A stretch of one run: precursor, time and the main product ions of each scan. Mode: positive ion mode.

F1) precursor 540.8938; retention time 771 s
strong (>30%): 158.9914 200.9860 226.9861
medium (5-30%): 106.9705 130.0066 135.0318 173.1084 193.1090 198.0089 201.9846 219.1302 228.9909 242.9586 246.9458 249.1997 263.2028 271.0225 271.0979 302.2128 335.1926 350.2543 372.8216 382.1796 404.3233 465.3492 517.3049 538.6934

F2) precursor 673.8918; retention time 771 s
strong (>30%): 200.9856 226.9902 266.0042
medium (5-30%): 158.9915 174.9673 198.0047 216.9525 243.9724 267.0023 268.9916 294.9863 301.0652 323.1539 336.9845 362.9846 378.9647 379.9822 393.3571 402.0038 404.9854 419.3276 420.9513 430.9769 432.0124 447.9766 459.9722 472.9646 498.9915

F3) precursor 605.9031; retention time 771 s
strong (>30%): 200.9847 226.9879 266.0050
medium (5-30%): 130.0129 158.9908 174.9647 176.0960 198.0086 198.9861 227.0194 227.9890 233.1569 242.9617 243.9772 267.0105 294.9939 295.9930 330.9464 337.0097 362.9965 376.3385 378.9880 409.3454 437.1774 437.2732 445.0401 502.9607 565.2228

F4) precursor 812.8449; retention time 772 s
strong (>30%): 226.9500 540.8935
medium (5-30%): 150.1282 158.9733 159.9650 200.9523 228.9512 242.9414 244.9151 265.9613 294.9536 305.1400 336.9203 378.9002 401.9431 404.9311 430.9060 446.8853 469.9231 537.9130 538.9140 544.9440 605.9039 608.8821 651.8708 696.1351 702.8491 790.5818

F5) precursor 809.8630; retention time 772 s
strong (>30%): 150.1284 226.9550 265.9620 294.9380 362.9276 401.9316 430.9130 498.9088
medium (5-30%): 158.9680 236.1283 242.9275 245.1519 333.9525 352.8773 368.8759 379.9158 393.2823 404.9124 447.9798 464.0992 469.9225 472.8960 607.4246 741.8947 743.0172 755.4810 770.8654 802.7993

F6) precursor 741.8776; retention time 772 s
strong (>30%): 158.9631 200.9513 226.9506 227.9615 265.9633 336.9292 362.9254 433.2364
medium (5-30%): 244.9245 263.9620 268.9456 268.9662 276.9445 377.9865 380.8979 381.3214 401.9394 402.9325 404.9156 430.9196 469.9182 491.8997 498.9650 501.4620 546.6411 556.8505 574.1810 676.8580

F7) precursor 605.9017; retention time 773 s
strong (>30%): 158.9645 200.9508 226.9512 265.9620
medium (5-30%): 129.9890 197.9723 221.9671 231.8595 234.8937 261.1684 267.9694 280.2054 299.0821 300.9124 333.9438 336.9275 356.8802 404.9297 424.9547 430.8994 430.9283 458.2682 469.3645 470.3438 542.2881 585.3681 603.3730 603.5343

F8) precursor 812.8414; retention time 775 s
strong (>30%): 150.1266 226.9502 404.9131 430.9117 608.8730
medium (5-30%): 151.1272 158.9633 174.9407 242.9212 265.9525 294.9411 295.9434 336.9313 340.4216 362.9196 401.9316 421.2319 469.9196 470.9147 472.8994 474.9263 498.9073 566.8794 634.9420 635.8901 718.8754 744.8246 810.3671

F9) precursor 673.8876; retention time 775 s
strong (>30%): 197.9687 200.9512 226.9490 265.9611 336.9275
medium (5-30%): 129.9858 158.9655 174.9407 175.9529 181.9964 239.9678 266.9665 294.9287 301.2013 313.9857 332.9722 362.9189 369.2058 375.8123 393.2872 401.1844 401.9430 401.9900 404.9109 440.9446 511.8980 592.8140 651.8728

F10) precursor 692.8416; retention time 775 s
strong (>30%): 158.9617 216.9282 226.9477 352.8938 362.9198 430.9105
medium (5-30%): 200.9522 227.9425 242.9241 243.9332 270.9804 311.2973 323.1499 336.9350 337.9248 341.1748 353.1851 353.9223 354.1320 354.8913 405.9299 434.9100 437.2456 472.9037 484.9161 492.1741 508.2955 540.9473

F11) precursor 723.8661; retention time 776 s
strong (>30%): 226.9509 362.9287 430.9069 469.9220
medium (5-30%): 129.9934 216.9286 265.9644 294.9415 301.0986 303.6802 312.9120 363.9317 383.3626 401.9353 421.8952 432.9189 448.8755 472.9134 498.8932 535.3213 540.8842 543.0386 566.8712 673.8811 677.8650 702.8892 702.9293 721.5969

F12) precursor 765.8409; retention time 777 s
strong (>30%): 226.9496 362.9277
medium (5-30%): 135.0518 158.9657 200.9486 218.9146 227.9525 228.9592 242.9155 291.1808 294.9386 352.8907 360.9214 366.9019 393.3081 420.8798 422.8743 423.1715 430.9072 431.9076 437.2080 492.8823 498.9036 519.2540 558.8740 558.9069 566.8797 641.1169

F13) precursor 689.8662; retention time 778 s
strong (>30%): 226.9843
medium (5-30%): 158.9885 177.1129 200.9836 284.9495 294.9917 322.2898 330.1370 333.1744 347.2003 362.9856 399.2537 420.9497 430.9796 431.0410 451.1161 469.9769 498.9773 538.0076 540.9711 556.9448 557.9598 559.2770 608.9582 608.9996 634.9818 674.9897 687.5873

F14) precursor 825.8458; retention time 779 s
strong (>30%): 227.0219 363.0430 421.0060 432.0424
medium (5-30%): 130.0272 133.0290 159.0220 201.0339 228.0287 269.0280 285.0035 295.0273 335.2348 353.0043 364.0433 414.0059 421.1972 431.0495 473.0348 491.0228 541.0448 543.0364 567.0886 568.0545 703.0781 734.0980 769.7419 822.8468

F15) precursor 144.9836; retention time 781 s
strong (>30%): 103.9716 121.9844 131.9834
medium (5-30%): 104.0663 105.9687 117.0725 120.1063 122.0181 123.9828 132.0914 133.9816

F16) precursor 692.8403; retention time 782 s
strong (>30%): 158.9908 216.9564 226.9865
medium (5-30%): 135.0264 147.9832 159.9915 200.9834 201.9882 217.9629 218.9689 236.2188 268.0072 269.0019 271.0164 294.9863 352.9525 362.9802 362.9852 404.9813 425.2004 430.9668 431.9880 435.9669 447.0027 472.9768 502.9511 571.2614 638.9248

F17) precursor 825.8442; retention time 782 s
strong (>30%): 226.9854
medium (5-30%): 158.9861 216.9474 218.9572 227.9927 294.9807 354.9597 362.9822 362.9923 363.9897 406.1261 410.2316 430.9873 472.9575 500.0140 537.9894 539.0205 556.9363 558.9512 566.9639 608.9805 676.9594 692.9389 692.9977 702.9566 744.9577 812.9471 821.5414

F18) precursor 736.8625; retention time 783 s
strong (>30%): 226.9894 362.9874 430.9830 498.9791
medium (5-30%): 90.9898 98.9542 158.9911 242.9554 266.0000 271.0290 293.2190 294.9846 299.0862 376.2651 393.1083 431.9813 432.9828 441.3570 472.9882 496.4561 499.0893 566.9875 599.0938 603.6329 634.9804 635.9729 702.9716 703.9709

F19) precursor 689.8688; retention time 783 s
strong (>30%): 200.9844 226.9884 352.9617 362.9851 420.9568 430.9830 472.9708 608.9765 676.9669
medium (5-30%): 227.9846 235.1639 266.0130 312.1788 337.0060 363.9819 402.0014 405.9898 408.0376 422.3244 470.0087 486.9981 498.9721 540.9840 541.9708 567.0229 612.0384 687.5923 687.7490

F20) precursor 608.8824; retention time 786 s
strong (>30%): 200.9521 226.9507 336.9274 404.9194
medium (5-30%): 201.1809 242.9270 243.9475 265.9673 268.9375 270.9726 278.1813 294.9290 310.9245 333.9414 337.9356 362.9257 378.9101 430.9179 431.9069 446.8926 448.9224 472.8945 473.9216 514.9752 540.8976 543.8065 566.8370 582.8780

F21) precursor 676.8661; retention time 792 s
strong (>30%): 200.9517 226.9533 336.9271 404.9189 472.9083
medium (5-30%): 104.1340 106.9534 158.9664 174.9339 201.9579 242.9237 244.9313 268.9406 277.1532 294.9320 337.9341 362.9252 376.8807 378.9213 430.9154 446.8860 473.9094 498.9069 540.8911 566.9052 582.8568 640.3691 646.8215

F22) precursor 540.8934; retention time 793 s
strong (>30%): 158.9634 200.9534 226.9515
medium (5-30%): 90.9808 106.9517 108.9485 132.9901 174.9363 183.0756 201.9631 220.9365 228.9567 242.9220 243.9283 268.9283 272.8918 280.1591 292.9705 295.9449 310.9339 311.9489 317.0169 336.9212 340.9304 396.8969 424.8116 468.8737 492.2474

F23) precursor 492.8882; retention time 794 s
strong (>30%): 220.9354 288.9225
medium (5-30%): 158.9638 174.9367 220.8869 222.9311 225.1875 226.9452 238.9440 240.9478 280.8943 282.9045 300.9150 332.8874 334.9093 350.8949 435.2203 435.3283 490.8231 491.2641
weak (<5%): 152.9504 176.9297 221.9405 262.9221 278.8886 298.9178 357.8406 490.2942

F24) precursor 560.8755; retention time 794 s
strong (>30%): 220.9343 288.9230
medium (5-30%): 158.9653 226.9542 238.9423 262.9303 290.9256 418.8757
weak (<5%): 90.9762 108.9446 120.0011 174.9435 195.9814 200.9476 222.9279 278.9053 279.0881 283.0150 286.8884 289.9243 292.9131 307.8749 350.8979 354.8727 413.2430 422.8908 424.8966 430.9255

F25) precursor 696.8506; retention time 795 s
strong (>30%): 288.9227
medium (5-30%): 158.9648 200.9559 220.9361 226.9556 272.9437 274.9444 292.9196 356.9082 409.8758 418.8881 424.8955 426.9028 458.8748 486.8817 590.8107
weak (<5%): 120.0011 216.9324 243.9474 262.9282 268.1559 289.9341 353.9098 357.9498 363.9312 494.9144 552.0003 556.8832

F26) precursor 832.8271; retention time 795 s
strong (>30%): 226.9517 242.9236 288.9215 424.8974
medium (5-30%): 106.9493 158.9692 220.9363 227.9507 289.9268 357.9159 362.9250 416.8839 425.9001 426.9011 430.9132 430.9792 466.9245 486.8778 491.8466 498.9049 499.8633 602.8616 622.8191 651.5168 674.7831 744.8408 758.8267 830.4490

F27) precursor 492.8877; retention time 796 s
strong (>30%): 220.9342 288.9224
medium (5-30%): 158.9655 188.9279 200.9581 214.9294 218.9216 221.9353 222.9387 226.9427 232.9223 238.9466 250.9349 262.9189 278.7627 278.8957 280.9067 289.9274 310.9025 314.8954 316.9045 350.8853 382.9596 390.8788 394.8352 427.1049 480.8618 491.3133

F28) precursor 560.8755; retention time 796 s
strong (>30%): 220.9356 288.9232
medium (5-30%): 150.9855 158.9629 200.9527 201.9609 216.9268 221.9414 226.9555 238.9403 246.9534 262.9221 288.9760 289.9297 290.9178 300.9158 302.8917 331.9082 340.0060 354.8881 356.9134 362.8883 414.8593 418.8731 424.8991 445.9186 460.8641 546.7999

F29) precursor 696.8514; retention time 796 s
strong (>30%): 288.9233
medium (5-30%): 122.9249 220.9380 226.9535 242.9292 292.9101 304.8865 334.9134 350.8863 356.9125 360.8924 366.8876 370.9202 398.9012 411.2232 412.8593 414.7701 424.8963 462.8572 486.8460 487.8873 495.7965 513.8021 554.8457 560.8759 582.8551 628.9039 687.8276

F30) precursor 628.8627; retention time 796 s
strong (>30%): 288.9232
medium (5-30%): 158.9658 200.9469 220.9354 226.9553 264.1078 289.9238 290.9218 350.8879 356.9102 418.8793 448.8694 452.8543 493.9194 555.0726 581.8514 626.7877
weak (<5%): 214.9148 266.9030 282.9127 292.9203 357.9126 388.2118 422.8755 476.8640 530.8441 548.8447 616.8456

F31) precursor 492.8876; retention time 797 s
strong (>30%): 220.9359 288.9232
medium (5-30%): 90.9819 120.0032 158.9655 174.9261 194.9491 214.9145 220.8513 222.9324 223.9289 236.9117 238.9531 256.9059 262.9313 265.9573 286.9085 290.9035 300.9236 302.9258 324.8931 390.0327 394.8622 396.8817 424.9312 462.8478 466.8340 490.7612

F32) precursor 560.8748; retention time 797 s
strong (>30%): 220.9347 288.9219
medium (5-30%): 90.9771 139.9129 158.9703 224.9313 226.9619 227.9508 240.9384 242.9319 252.1560 290.9442 300.9270 308.8673 344.8667 356.9212 360.9115 388.8662 394.8583 396.8420 398.8347 398.9142 418.8792 432.9148 461.8593 474.8531 495.7779 508.8330

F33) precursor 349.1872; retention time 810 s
strong (>30%): 205.9167 298.8695 303.1995 349.1850
medium (5-30%): 156.8988 158.9295 160.9304 162.9158 166.0193 188.8728 218.8977 221.8935 222.9026 223.9319 228.9661 231.8904 235.9630 241.0774 263.8647 282.9312 286.8748 297.0248 300.9097 302.0155 320.8843 324.2907 341.1293 347.2360

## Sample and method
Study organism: Scleractinia
Instrument: maXis
Preparation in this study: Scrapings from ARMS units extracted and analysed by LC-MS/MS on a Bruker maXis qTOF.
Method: maXis qTOF LC-MS
Setting: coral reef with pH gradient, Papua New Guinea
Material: ARMS unit scrapings
Title: Papua New Guinea pH gradient ARMS
Repository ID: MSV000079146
